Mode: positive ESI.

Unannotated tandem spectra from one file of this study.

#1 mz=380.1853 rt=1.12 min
m/z:
56.0503, 115.0871, 134.0272, 149.0744, 221.0955, 223.0497, 223.0629, 233.0957, 250.1219, 362.1739
intensity:
141, 258, 721, 724, 77, 105, 85, 230, 1000, 396

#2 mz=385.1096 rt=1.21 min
m/z:
152.8382, 204.0495, 223.0432, 240.0577, 249.0849, 315.0782, 333.8945, 342.0913, 343.0755, 360.1017
intensity:
48, 1000, 169, 82, 45, 56, 43, 70, 158, 253

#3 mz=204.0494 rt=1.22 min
m/z:
62.0609, 64.0083, 97.0292, 102.0918, 103.0954, 132.1018, 138.0553, 179.9916, 197.9916, 204.0494
intensity:
43, 23, 23, 42, 77, 29, 27, 24, 24, 1000

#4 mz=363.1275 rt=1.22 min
m/z:
79.0218, 110.8744, 146.1735, 182.0108, 182.0674, 217.1619, 217.1752, 224.9418, 264.1918
intensity:
98, 105, 99, 96, 751, 550, 1000, 100, 121

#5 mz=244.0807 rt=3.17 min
m/z:
78.8930, 102.0917, 152.0380, 223.0202, 223.0358, 223.0467, 244.0807
intensity:
19, 49, 23, 22, 86, 30, 1000

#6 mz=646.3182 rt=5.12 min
m/z:
173.1286, 201.1231, 213.0872, 219.1342, 229.1192, 259.0927, 296.1245, 314.1347, 326.1703, 441.1980
intensity:
1000, 449, 497, 131, 93, 167, 148, 405, 90, 93

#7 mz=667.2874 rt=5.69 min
m/z:
136.0619, 137.0652, 223.0364, 348.0709, 456.7255, 457.2263, 486.2440, 486.7462
intensity:
1000, 32, 32, 223, 82, 24, 217, 68

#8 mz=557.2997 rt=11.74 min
m/z:
65.8981, 83.8990, 99.0173, 304.7311, 313.2748, 402.4215, 545.4787
intensity:
578, 558, 651, 744, 1000, 757, 660
